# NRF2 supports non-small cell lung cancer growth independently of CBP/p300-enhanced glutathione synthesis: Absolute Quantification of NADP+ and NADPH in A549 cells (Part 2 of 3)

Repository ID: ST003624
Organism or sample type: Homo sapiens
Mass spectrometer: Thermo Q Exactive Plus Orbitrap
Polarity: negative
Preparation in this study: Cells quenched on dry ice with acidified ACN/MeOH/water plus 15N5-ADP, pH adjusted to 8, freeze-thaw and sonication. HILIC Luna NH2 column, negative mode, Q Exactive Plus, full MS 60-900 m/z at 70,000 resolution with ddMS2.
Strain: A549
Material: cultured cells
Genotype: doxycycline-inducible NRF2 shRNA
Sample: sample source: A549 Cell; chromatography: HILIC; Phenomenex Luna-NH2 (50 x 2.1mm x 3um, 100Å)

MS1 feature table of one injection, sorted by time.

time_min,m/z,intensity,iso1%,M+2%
4.24,175.043,1.2e6,-,-
4.24,78.959,6.3e5,-,-
4.24,172.951,1.0e5,-,-
4.24,172.964,7.2e4,-,-
4.25,96.970,4.8e5,-,-
4.26,116.929,2.1e5,-,-
4.26,61.021,6.2e4,-,-
4.26,173.958,1.4e6,-,-
4.26,175.043,1.2e6,-,-
4.26,78.959,6.2e5,-,-
4.26,166.975,1.1e5,-,-
4.27,96.970,4.7e5,-,-
4.27,60.017,1.9e6,-,-
4.28,156.944,1.3e6,-,-
4.28,175.043,1.2e6,-,-
4.28,292.892,9.1e5,-,-
4.28,310.902,4.8e5,23,-
4.28,156.991,3.9e5,-,-
4.29,402.995,1.4e5,14,-
4.29,310.036,1.2e5,-,-
4.30,96.970,4.7e5,3,-
4.30,76.970,3.2e5,-,-
4.31,94.981,1.1e6,-,-
4.31,155.002,4.0e5,-,-
4.31,60.017,1.9e6,-,-
4.33,132.982,3.0e5,-,-
4.33,401.078,1.3e5,26,-
4.37,76.970,3.6e5,-,-
4.37,276.932,1.2e5,-,-
4.37,209.009,1.1e5,-,-
4.37,370.923,7.0e4,-,-
4.38,94.981,1.1e6,-,-
4.38,73.030,4.1e5,-,-
4.38,172.951,1.1e5,-,-
4.39,60.017,1.5e6,-,-
4.40,96.970,4.0e5,-,-
4.41,175.043,1.2e6,-,-
4.41,73.030,3.5e5,-,-
4.43,60.017,1.8e6,3,-
4.43,172.952,9.7e4,-,-
4.43,175.043,1.2e6,-,-
4.44,96.970,4.1e5,-,-
4.45,94.981,1.1e6,-,-
4.45,156.944,1.2e6,-,-
4.46,172.952,7.3e4,-,-
4.47,94.981,1.1e6,-,-
4.47,73.030,3.7e5,-,-
4.49,82.954,3.8e5,-,-
4.49,175.043,1.2e6,-,-
4.49,99.007,2.2e5,-,-
4.49,172.950,9.0e4,-,-
4.50,142.021,1.5e6,-,-
4.50,431.008,3.0e5,9,-
4.50,427.027,1.1e5,-,-
4.50,448.005,1.5e5,9,-
4.51,60.017,1.7e6,3,-
4.51,426.023,1.2e6,-,-
4.53,175.043,1.2e6,-,-
4.53,156.991,3.4e5,-,-
4.53,96.970,3.4e5,4,-
4.53,76.970,3.0e5,-,-
4.54,94.981,1.1e6,-,-
4.54,96.970,3.5e5,-,-
4.54,380.016,1.0e5,-,-
4.56,328.047,5.9e5,18,-
4.56,141.012,3.0e5,-,-
4.56,284.057,8.6e4,15,-
4.57,335.902,7.2e4,22,-
4.57,336.899,2.6e5,-,-
4.58,60.017,1.8e6,-,-
4.58,155.947,1.8e6,-,-
4.58,156.944,1.2e6,-,-
4.58,175.043,1.2e6,-,-
4.61,338.989,1.1e6,9,3
4.61,360.970,1.7e5,9,-
4.61,175.043,1.2e6,-,-
4.61,73.030,3.6e5,-,-
4.63,94.981,1.2e6,-,-
4.63,76.970,3.2e5,-,-
4.63,83.025,2.0e5,-,-
4.63,172.952,8.5e4,-,-
4.64,73.030,3.8e5,-,-
4.65,60.017,1.5e6,-,-
4.65,96.970,3.1e5,-,-
4.65,141.012,2.6e5,-,-
4.66,110.025,3.3e5,-,-
4.66,154.942,1.3e5,-,-
4.67,175.043,1.3e6,-,-
4.67,343.046,7.9e5,21,-
4.67,299.056,9.9e4,-,-
4.67,172.952,9.9e4,-,-
4.67,61.021,6.9e4,-,-
4.69,155.947,1.9e6,-,-
4.69,132.982,3.3e5,-,-
4.69,116.929,2.1e5,-,-
4.69,258.921,1.7e5,-,-
4.70,173.958,1.3e6,-,-
4.70,94.981,1.2e6,-,-
4.70,61.989,1.0e6,-,-
4.70,76.970,3.6e5,-,-
4.71,155.947,1.8e6,-,-
4.71,110.025,1.5e6,6,-
4.71,240.052,1.4e6,11,-
4.71,284.041,5.9e5,-,-
4.71,82.954,3.5e5,-,-
4.71,196.062,3.1e5,-,-
4.71,364.027,2.9e5,17,-
4.71,440.013,2.1e5,-,-
4.71,128.036,1.5e5,-,-
4.71,386.009,1.1e5,16,-
4.71,424.048,8.3e4,18,-
4.71,543.998,6.5e4,-,-
4.71,111.009,6.2e4,-,-
4.72,76.970,2.7e5,-,-
4.72,84.951,1.2e5,-,-
4.72,418.031,4.5e5,15,-
4.72,285.046,8.3e4,-,-
4.73,110.025,1.3e6,-,-
4.73,172.951,9.6e4,-,-
4.74,154.942,1.3e5,-,-
4.75,156.944,1.2e6,-,-
4.75,94.981,1.2e6,-,-
4.75,73.030,3.9e5,-,-
4.77,93.035,6.9e4,-,-
4.78,73.030,3.8e5,-,-
4.78,172.951,9.0e4,-,-
4.79,225.004,2.8e5,10,-
4.79,93.035,9.2e4,-,-
4.80,338.989,8.3e4,-,-
4.82,172.951,8.8e4,-,-
4.83,155.947,1.9e6,-,-
4.83,156.944,1.2e6,-,-
4.83,73.030,3.7e5,-,-
4.83,76.970,3.1e5,-,-
4.83,371.868,7.7e4,-,-
4.84,94.981,1.2e6,-,-
4.86,156.991,3.3e5,-,-
4.86,99.007,2.2e5,-,-
4.88,154.942,1.2e5,-,-
4.88,60.017,1.8e6,3,-
4.88,76.970,3.1e5,-,-
4.88,172.951,8.9e4,-,-
4.89,94.981,1.2e6,-,-
4.90,60.017,1.8e6,-,-
4.90,73.030,3.7e5,-,-
4.90,156.991,3.0e5,-,-
4.91,96.970,2.9e5,4,-
4.91,99.007,2.0e5,-,-
4.91,278.930,6.5e4,-,-
4.91,312.899,7.9e4,-,-
4.92,132.982,3.6e5,-,-
4.92,61.021,6.2e4,-,-
4.92,175.043,1.2e6,-,-
4.93,156.944,1.3e6,-,-
4.94,60.017,1.8e6,3,-
4.95,175.043,1.2e6,-,-
4.96,94.981,1.1e6,-,-
4.96,141.012,2.5e5,-,-
4.96,60.017,1.8e6,-,-
4.97,156.944,1.2e6,-,-
4.97,76.970,3.2e5,-,-
4.99,141.013,2.3e5,-,-
4.99,172.951,9.5e4,-,-
5.00,154.942,1.3e5,-,-
5.00,96.970,2.4e5,-,-
5.01,82.954,2.7e5,-,-
5.01,442.017,2.0e5,-,-
5.01,136.992,8.1e4,-,-
5.03,155.947,1.8e6,-,-
5.03,156.944,1.2e6,-,-
5.03,94.981,1.1e6,-,-
5.03,480.982,6.7e4,-,-
5.03,61.021,6.2e4,-,-
5.04,96.970,2.3e5,6,-
5.06,402.011,7.4e4,-,-
5.07,175.043,1.2e6,-,-
5.07,481.978,1.2e6,10,4
5.07,94.981,1.1e6,-,-
5.07,78.959,3.4e5,-,-
5.07,76.970,3.2e5,-,-
5.07,82.954,2.7e5,-,-
5.08,73.030,3.9e5,-,-
5.08,156.944,1.2e6,-,-
5.09,289.469,2.3e5,-,-
5.09,503.960,2.0e5,-,-
5.09,579.946,6.8e4,-,-
5.09,175.043,1.2e6,-,-
5.09,132.982,4.0e5,-,-
5.09,78.959,3.1e5,-,-
5.09,89.025,2.4e5,-,-
5.09,225.004,1.7e5,13,-
5.09,172.951,9.4e4,-,-
5.12,142.020,1.5e6,-,-
5.12,76.970,3.3e5,-,-
5.12,121.030,1.6e5,-,-
5.12,154.942,1.3e5,-,-
5.13,156.944,1.3e6,-,-
5.13,330.947,7.2e4,-,-
5.14,60.017,1.8e6,4,-
5.15,175.043,1.2e6,-,-
5.15,78.959,2.9e5,-,-
5.15,338.989,1.3e5,-,-
5.15,403.556,1.0e5,-,-
5.16,68.996,1.2e5,-,-
5.17,76.970,3.1e5,-,-
5.17,155.947,1.9e6,-,-
5.17,175.043,1.2e6,-,-
5.17,73.030,4.2e5,-,-
5.17,132.982,3.9e5,-,-
5.17,217.014,2.4e5,-,-
5.18,94.981,1.2e6,-,-
5.18,82.954,2.5e5,-,-
5.18,83.025,2.0e5,-,-
5.18,96.970,2.1e5,-,-
5.19,172.951,9.0e4,-,-
5.20,175.043,1.2e6,-,-
5.20,78.959,4.1e5,-,-
5.22,142.020,1.4e6,-,-
5.22,78.959,4.9e5,-,-
5.24,155.947,1.7e6,-,-
5.25,156.944,1.1e6,-,-
5.25,76.970,3.0e5,-,-
5.25,580.930,1.5e5,16,-
5.25,281.972,6.7e4,-,-
5.26,175.043,1.2e6,-,-
5.26,402.995,6.5e5,11,3
5.26,504.944,4.6e5,11,5
5.26,602.913,1.1e5,20,-
5.26,526.926,1.1e5,-,-
5.26,172.951,1.1e5,-,-
5.26,60.017,1.9e6,3,-
5.26,78.959,5.9e5,-,-
5.26,73.030,4.0e5,-,-
5.26,82.954,2.3e5,-,-
5.26,96.970,2.1e5,6,-
5.26,240.977,1.0e5,15,-
5.26,172.952,8.9e4,-,-
5.28,142.021,1.4e6,-,-
5.28,94.981,1.1e6,-,-
5.28,289.961,4.8e5,4,-
5.28,500.964,7.9e4,-,-
5.29,116.929,1.7e5,-,-
5.29,290.463,6.7e4,-,-
5.29,60.017,1.8e6,3,-
5.30,173.958,1.3e6,-,-
5.30,156.944,1.3e6,-,-
5.30,132.982,4.2e5,-,-
5.30,76.970,3.2e5,-,-
5.33,60.017,1.9e6,3,-
5.35,94.981,1.1e6,-,-
5.35,61.989,9.4e5,-,-
5.35,96.970,1.9e5,7,-
5.36,82.954,2.1e5,-,-
5.36,136.992,7.4e4,-,-
5.37,155.002,4.1e5,-,-
5.37,132.982,4.0e5,-,-
5.37,156.991,3.1e5,-,-
5.37,175.043,1.2e6,-,-
5.37,156.944,1.2e6,-,-
5.39,73.030,4.2e5,-,-
5.40,60.017,1.7e6,1,-
5.41,142.021,1.5e6,-,-
5.41,94.981,1.2e6,-,-
5.41,61.021,6.2e4,-,-
5.42,141.023,2.4e5,-,-
5.42,78.959,1.9e5,-,-
5.43,60.017,1.7e6,-,-
5.43,99.007,2.1e5,-,-
5.44,175.043,1.2e6,-,-
5.44,141.012,2.6e5,12,-
5.44,172.951,9.5e4,-,-
5.45,60.017,1.8e6,3,-
5.45,94.981,1.1e6,-,-
5.46,142.021,1.5e6,-,-
5.47,61.989,8.9e5,-,-
5.47,73.030,3.9e5,-,-
5.49,155.947,1.7e6,-,-
5.49,175.043,1.2e6,-,-
5.49,94.981,1.1e6,-,-
5.49,132.982,3.8e5,3,-
5.49,76.970,3.2e5,-,-
5.49,99.007,1.9e5,-,-
5.51,76.970,3.2e5,-,-
5.51,127.002,1.9e6,-,-
5.51,61.021,6.1e4,-,-
5.52,175.043,1.2e6,-,-
5.54,94.981,1.1e6,-,-
5.55,132.982,4.0e5,-,-
5.55,83.025,2.1e5,-,-
5.56,155.947,1.6e6,-,-
5.57,60.017,1.7e6,-,-
5.58,155.947,1.7e6,-,-
5.58,175.043,1.2e6,-,-
5.58,94.981,1.1e6,-,-
5.58,76.970,3.2e5,-,-
5.59,419.089,1.5e6,22,4
5.59,99.007,2.1e5,-,-
5.59,82.954,2.0e5,-,-
5.59,172.952,1.0e5,-,-
5.59,172.966,8.9e4,-,-
5.60,174.955,8.1e5,-,-
5.60,172.951,9.5e4,-,-
5.60,209.041,9.5e4,-,-
5.60,61.021,6.5e4,-,-
5.63,60.017,1.9e6,-,-
5.64,155.947,1.8e6,-,-
5.64,156.944,1.1e6,-,-
5.66,94.981,1.1e6,-,-
5.66,155.002,4.1e5,-,-
5.66,132.982,4.1e5,-,-
5.66,73.030,3.9e5,-,-
5.66,78.959,2.0e5,-,-
5.67,270.926,2.0e5,-,-
5.68,175.043,1.2e6,-,-
5.68,99.007,1.9e5,-,-
5.70,78.959,2.1e5,-,-
5.70,68.996,1.2e5,-,-
5.71,132.982,3.9e5,-,-
5.71,371.539,3.5e5,30,-
5.71,141.012,2.5e5,-,-
5.71,154.941,1.3e5,-,-
5.71,154.956,8.2e4,-,-
5.75,73.030,3.8e5,-,-
5.76,155.947,1.8e6,-,-
5.76,142.021,1.5e6,-,-
5.76,175.043,1.2e6,-,-
5.76,173.958,1.2e6,-,-
5.76,94.981,1.1e6,-,-
5.76,172.950,8.8e4,-,-
5.77,76.970,3.0e5,-,-
5.77,132.982,4.2e5,-,-
5.79,60.017,1.8e6,3,-
5.80,360.977,1.3e5,-,-
5.81,132.982,4.4e5,-,-
5.81,76.970,3.2e5,-,-
5.81,154.942,1.4e5,-,-
5.81,134.048,6.7e4,-,-
5.81,94.981,1.1e6,-,-
5.81,141.012,2.5e5,-,-
5.81,172.951,9.7e4,-,-
5.84,141.012,2.5e5,-,-
5.85,172.951,9.3e4,-,-
5.85,216.986,6.3e4,-,-
5.86,94.981,1.1e6,-,-
5.86,76.970,3.3e5,-,-
5.86,96.970,1.7e5,-,-
5.86,301.977,9.5e4,-,-
5.87,127.002,1.8e6,-,-
5.87,60.017,1.7e6,4,-
5.87,587.980,8.0e4,-,-
5.87,263.475,6.3e4,-,-
5.88,155.947,1.7e6,-,-
5.88,173.958,1.2e6,-,-
5.88,156.944,1.1e6,-,-
5.88,350.459,7.0e4,-,-
5.89,90.972,6.1e4,-,-
5.89,142.021,1.4e6,-,-
5.89,78.959,2.5e5,-,-
5.89,83.025,2.0e5,-,-
5.91,127.002,1.9e6,-,-
5.91,301.475,6.8e5,-,-
5.91,293.486,8.1e4,-,-
5.92,60.017,1.8e6,-,-
5.92,625.940,1.9e5,-,-
5.93,426.023,6.4e4,-,-
5.93,127.002,1.9e6,-,-
5.93,156.944,1.3e6,-,-
5.93,175.043,1.3e6,-,-
5.93,527.971,7.6e5,10,-
5.93,603.958,3.2e5,-,-
5.93,549.953,1.6e5,-,-
5.93,420.092,1.6e5,-,-
5.93,523.991,1.3e5,-,-
5.93,134.048,1.1e5,-,-
5.93,521.008,7.3e4,-,-
5.94,142.021,1.4e6,-,-
5.94,76.970,3.0e5,-,-
5.95,78.959,2.3e5,-,-
5.96,154.941,1.3e5,-,-
5.97,60.017,1.8e6,3,-
5.97,73.030,3.8e5,-,-
5.97,78.959,2.3e5,-,-
5.97,172.951,9.2e4,-,-
5.97,94.981,1.1e6,-,-
6.00,94.981,1.1e6,-,-
6.00,78.959,2.0e5,-,-
6.03,142.020,1.5e6,-,-
6.03,73.030,3.7e5,-,-
6.05,155.947,1.8e6,-,-
6.05,60.017,1.8e6,3,-
6.05,175.043,1.3e6,-,-
6.05,76.970,2.8e5,-,-
6.07,60.017,1.9e6,3,-
6.07,99.007,2.1e5,-,-
6.08,209.041,6.1e4,-,-
6.09,73.030,3.7e5,-,-
6.10,175.043,1.2e6,-,-
6.11,60.017,1.9e6,-,-
6.11,94.981,1.1e6,-,-
6.11,76.970,3.1e5,-,-
